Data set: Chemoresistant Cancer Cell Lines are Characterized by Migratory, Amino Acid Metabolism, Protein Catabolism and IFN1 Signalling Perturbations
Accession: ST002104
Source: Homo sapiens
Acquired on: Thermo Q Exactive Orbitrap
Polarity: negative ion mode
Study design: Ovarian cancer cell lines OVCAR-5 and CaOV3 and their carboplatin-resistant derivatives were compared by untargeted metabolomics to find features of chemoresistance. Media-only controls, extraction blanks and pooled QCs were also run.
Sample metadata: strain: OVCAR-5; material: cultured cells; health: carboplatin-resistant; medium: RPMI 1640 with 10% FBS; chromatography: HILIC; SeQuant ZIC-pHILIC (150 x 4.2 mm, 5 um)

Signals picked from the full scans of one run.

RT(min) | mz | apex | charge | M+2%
18.18 | 234.7610 | 1.2e7 | - | -
18.18 | 292.7666 | 1.2e7 | - | -
18.18 | 296.7624 | 1.1e7 | - | -
18.45 | 89.0242 | 7.1e6 | - | -
18.48 | 298.7603 | 3.2e6 | - | -
18.48 | 95.9855 | 3.2e6 | - | -
18.67 | 96.9598 | 2.9e6 | - | -
18.71 | 173.0088 | 6.5e6 | 1 | -
18.73 | 191.0194 | 4.1e7 | 1 | 2
18.73 | 228.9751 | 4.1e6 | 1 | 7
18.79 | 96.9598 | 1.3e7 | - | -
18.79 | 190.8822 | 6.1e6 | - | -
18.80 | 134.9157 | 1.3e7 | - | -
18.80 | 272.8271 | 4.5e6 | - | -
18.88 | 205.8318 | 3.8e7 | 1 | 40
18.88 | 203.8340 | 3.2e7 | - | -
18.91 | 89.0242 | 6.5e6 | - | -
18.98 | 160.9491 | 4.0e7 | - | -
18.98 | 436.7726 | 4.9e6 | - | -
19.00 | 238.8586 | 6.4e6 | - | -
19.01 | 292.8270 | 3.4e6 | - | -
19.01 | 374.7720 | 3.4e6 | 1 | 41
19.03 | 116.9593 | 3.5e7 | 1 | -
19.03 | 236.8607 | 2.8e7 | - | -
19.03 | 336.8168 | 8.6e6 | 1 | 28
19.03 | 216.9154 | 4.0e6 | 1 | 17
19.04 | 260.9052 | 7.1e6 | - | -
19.04 | 398.8169 | 4.8e6 | - | -
19.04 | 162.9472 | 3.0e6 | - | -
19.06 | 139.9753 | 1.3e7 | - | -
19.06 | 95.9855 | 6.6e6 | - | -
19.08 | 198.9049 | 1.4e7 | - | -
19.11 | 298.8609 | 6.8e6 | 1 | -
19.11 | 118.9574 | 2.8e6 | - | -
19.14 | 154.9151 | 6.6e6 | - | -
19.24 | 89.0242 | 6.1e6 | - | -
19.70 | 95.9855 | 2.9e6 | - | -
19.72 | 89.0242 | 5.6e6 | - | -
20.13 | 236.7586 | 2.7e6 | - | -
20.16 | 232.7635 | 1.0e7 | - | -
20.16 | 234.7610 | 7.5e6 | - | -
20.16 | 230.7659 | 5.6e6 | - | -
20.22 | 320.0617 | 4.6e6 | 1 | 3
20.59 | 89.0242 | 6.3e6 | - | -
20.72 | 89.0242 | 6.2e6 | - | -
20.90 | 89.0242 | 5.8e6 | - | -
21.19 | 131.0823 | 3.6e6 | 1 | 1
21.20 | 89.0242 | 6.0e6 | - | -
21.37 | 89.0242 | 5.4e6 | - | -
21.83 | 96.9694 | 2.8e6 | - | -
21.98 | 96.9694 | 2.8e6 | - | -
22.12 | 96.9694 | 2.9e6 | - | -
22.31 | 96.9694 | 3.0e6 | - | -
22.38 | 96.9694 | 2.9e6 | - | -
22.71 | 96.9694 | 2.8e6 | - | -
23.22 | 173.1040 | 3.2e7 | 1 | -
23.22 | 89.0242 | 5.2e6 | - | -
23.96 | 232.7634 | 4.4e6 | - | -
23.99 | 234.7610 | 3.3e6 | - | -
26.99 | 170.8329 | 7.0e6 | - | -
26.99 | 134.8651 | 6.6e6 | - | -
26.99 | 132.8676 | 6.0e6 | - | -
26.99 | 172.8303 | 5.2e6 | - | -
26.99 | 168.8359 | 4.6e6 | - | -
26.99 | 221.8001 | 4.0e6 | - | -
27.01 | 214.8322 | 1.1e7 | 1 | 39
27.01 | 212.8343 | 8.8e6 | 1 | -
27.01 | 123.9017 | 8.2e6 | 1 | 69
27.01 | 223.7978 | 6.5e6 | - | -
27.01 | 312.7304 | 5.6e6 | 1 | 78
27.01 | 303.7648 | 4.8e6 | - | -
27.01 | 89.0242 | 3.6e6 | - | -
27.01 | 172.9576 | 3.5e6 | - | -
27.01 | 225.7954 | 3.4e6 | - | -
27.01 | 310.7327 | 2.8e6 | - | -
27.02 | 169.8338 | 3.3e6 | - | -
27.02 | 305.7627 | 2.8e6 | 1 | 27
27.05 | 94.9803 | 3.0e7 | - | -
27.05 | 301.7668 | 3.0e6 | - | -
27.11 | 96.9693 | 1.2e7 | - | -
27.21 | 89.0242 | 3.2e6 | - | -
27.25 | 114.9360 | 2.6e7 | 1 | 49
27.27 | 203.8685 | 1.7e7 | - | -
27.27 | 205.8667 | 1.5e7 | - | -
27.27 | 166.0539 | 1.3e7 | - | -
27.27 | 294.7991 | 5.8e6 | 1 | -
27.27 | 207.8649 | 3.6e6 | - | -
27.31 | 199.1699 | 2.0e7 | 1 | 1
27.31 | 89.0242 | 3.3e6 | - | -
27.33 | 292.8011 | 4.8e6 | 1 | -
27.39 | 514.3291 | 1.7e7 | 1 | 4
27.40 | 226.1640 | 6.5e6 | - | -
27.46 | 283.2637 | 8.5e6 | 1 | 3
27.48 | 225.1604 | 5.0e7 | - | -
27.48 | 513.3280 | 4.9e7 | - | -
27.48 | 677.4946 | 1.8e7 | - | -
27.48 | 452.3310 | 1.2e7 | - | -
27.49 | 255.2324 | 4.0e7 | 1 | 2
27.49 | 487.3048 | 3.6e6 | - | -
27.49 | 309.1735 | 2.9e6 | 1 | -
27.51 | 739.4960 | 3.4e7 | 1 | 11
27.52 | 451.3277 | 4.2e7 | - | -
27.54 | 678.4978 | 8.1e6 | 1 | 5
27.54 | 241.2169 | 5.4e6 | - | -
27.54 | 265.1473 | 5.2e6 | - | -
27.55 | 227.2012 | 5.0e7 | 1 | 1
27.66 | 105.9356 | 3.1e6 | - | -
27.74 | 134.8650 | 5.8e6 | - | -
27.74 | 132.8675 | 5.5e6 | - | -
27.83 | 232.7634 | 4.3e6 | - | -
27.83 | 234.7610 | 2.8e6 | - | -
28.00 | 96.9353 | 5.4e6 | - | -
28.29 | 96.9353 | 9.7e6 | - | -
28.41 | 96.9353 | 1.2e7 | - | -
28.58 | 96.9353 | 1.3e7 | - | -
28.71 | 96.9353 | 1.5e7 | - | -
28.79 | 185.8679 | 4.8e7 | - | -
28.79 | 187.8661 | 4.4e7 | - | -
28.79 | 189.8642 | 9.9e6 | - | -
28.82 | 96.9353 | 1.7e7 | - | -
28.87 | 98.9335 | 8.3e6 | - | -
28.91 | 176.8676 | 5.7e6 | - | -
28.93 | 178.8658 | 5.2e6 | - | -
28.94 | 96.9353 | 1.6e7 | - | -
29.05 | 96.9353 | 1.6e7 | - | -
29.06 | 230.8529 | 3.4e6 | - | -
29.08 | 232.8511 | 3.0e6 | - | -
29.23 | 96.9353 | 1.6e7 | - | -
29.43 | 96.9353 | 1.4e7 | - | -
30.46 | 96.9353 | 9.3e6 | - | -
30.57 | 96.9353 | 8.7e6 | - | -
30.80 | 96.9353 | 8.5e6 | - | -
30.84 | 98.9335 | 4.3e6 | - | -
31.04 | 96.9353 | 7.9e6 | - | -
31.27 | 96.9353 | 7.9e6 | - | -
